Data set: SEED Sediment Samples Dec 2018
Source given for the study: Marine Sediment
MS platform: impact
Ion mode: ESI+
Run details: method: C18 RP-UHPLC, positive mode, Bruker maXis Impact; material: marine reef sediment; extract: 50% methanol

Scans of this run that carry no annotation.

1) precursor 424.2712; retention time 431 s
Abundant at m/z 424.2706.
Less abundant at m/z 128.9523, 324.3300.

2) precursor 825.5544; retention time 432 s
Abundant at m/z 825.5566.
Low abundance at m/z 90.9780, 158.9660, 226.9509.

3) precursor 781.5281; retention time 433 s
Abundant at m/z 781.5297.
Low abundance at m/z 200.9463.

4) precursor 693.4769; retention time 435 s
Abundant at m/z 693.4764.
Less abundant at m/z 226.9526.
Low abundance at m/z 158.9629, 216.9192.

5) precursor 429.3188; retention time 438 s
Abundant at m/z 311.2943, 429.3191.
Less abundant at m/z 312.2976.

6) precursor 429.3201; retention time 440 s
Abundant at m/z 311.2940.
Less abundant at m/z 90.9749, 128.9535, 158.9611, 226.9505, 312.2985, 429.3184.
Low abundance at m/z 313.2981.

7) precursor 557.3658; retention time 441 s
Abundant at m/z 557.3670.
Less abundant at m/z 128.9547, 275.1471, 555.3590.
Low abundance at m/z 158.9635, 216.9233, 238.9295, 331.1786, 443.2307.

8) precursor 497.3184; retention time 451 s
Abundant at m/z 497.3167.
Less abundant at m/z 158.9625.
Low abundance at m/z 128.9532, 226.9493.

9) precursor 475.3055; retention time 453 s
Abundant at m/z 475.3064.
Less abundant at m/z 200.9524.
Low abundance at m/z 473.3419.

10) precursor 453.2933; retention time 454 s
Abundant at m/z 453.2937, 453.7929.

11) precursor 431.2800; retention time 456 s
Abundant at m/z 158.9650, 431.2781.
Less abundant at m/z 90.9748, 311.2963.

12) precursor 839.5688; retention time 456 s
Abundant at m/z 839.5709.
Less abundant at m/z 226.9539.
Low abundance at m/z 362.9232, 430.9029, 772.4799, 837.0037.

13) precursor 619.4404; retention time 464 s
Abundant at m/z 619.4398.
Less abundant at m/z 477.9908, 540.0071, 558.0157.
Low abundance at m/z 125.9921, 287.9492, 289.9439, 290.9287, 311.9484, 331.9543, 349.9648, 351.9607, 373.9632, 393.9709, 413.9766, 415.9705, 455.9887, 457.9835, 475.9949, 478.9882, 541.0091.

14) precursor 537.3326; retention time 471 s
Abundant at m/z 537.3334.
Less abundant at m/z 200.9497, 216.9179.
Low abundance at m/z 90.9776, 128.9518, 158.9677.

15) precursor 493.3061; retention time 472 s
Abundant at m/z 493.3055.
Less abundant at m/z 90.9740.

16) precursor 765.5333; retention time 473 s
Abundant at m/z 765.5358.
Less abundant at m/z 158.9631, 226.9521.
Low abundance at m/z 90.9773, 216.9224, 232.9079, 437.1898.

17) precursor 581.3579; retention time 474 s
Abundant at m/z 581.3579.
Less abundant at m/z 304.2618.
Low abundance at m/z 90.9766, 128.9548, 229.1426.

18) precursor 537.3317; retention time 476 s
Abundant at m/z 537.3329.
Low abundance at m/z 89.0590, 200.9510, 216.9205, 307.2646.

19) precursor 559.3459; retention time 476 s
Abundant at m/z 559.3444.
Less abundant at m/z 216.9222.
Low abundance at m/z 158.9643, 226.9477, 282.2818.

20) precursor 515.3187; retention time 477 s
Abundant at m/z 515.3190.
Low abundance at m/z 90.9775, 128.9539, 256.2648.

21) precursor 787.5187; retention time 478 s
Abundant at m/z 787.5164.
Less abundant at m/z 200.9531.
Low abundance at m/z 226.9517, 310.9272, 378.9099.

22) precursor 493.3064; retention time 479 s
Abundant at m/z 493.3065.

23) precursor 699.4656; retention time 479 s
Abundant at m/z 699.4659.
Low abundance at m/z 158.9631, 200.9514, 226.9505, 697.4503.

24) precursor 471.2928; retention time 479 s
Abundant at m/z 471.2924.
Less abundant at m/z 140.0678, 200.9532.

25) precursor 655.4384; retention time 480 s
Abundant at m/z 655.4391.
Low abundance at m/z 140.0685, 200.9516, 216.9207, 226.9469, 270.8858.

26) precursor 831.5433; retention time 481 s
Abundant at m/z 831.5446.
Low abundance at m/z 226.9521.

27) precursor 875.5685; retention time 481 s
Abundant at m/z 875.5701.
Low abundance at m/z 158.9630, 200.9539, 226.9496, 325.2091, 336.9281.

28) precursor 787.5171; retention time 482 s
Abundant at m/z 787.5182.

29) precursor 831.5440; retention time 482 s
Abundant at m/z 831.5451.
Low abundance at m/z 158.9638, 216.9261, 226.9495, 352.8989.

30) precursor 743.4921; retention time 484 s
Abundant at m/z 743.4919.
Low abundance at m/z 200.9528.
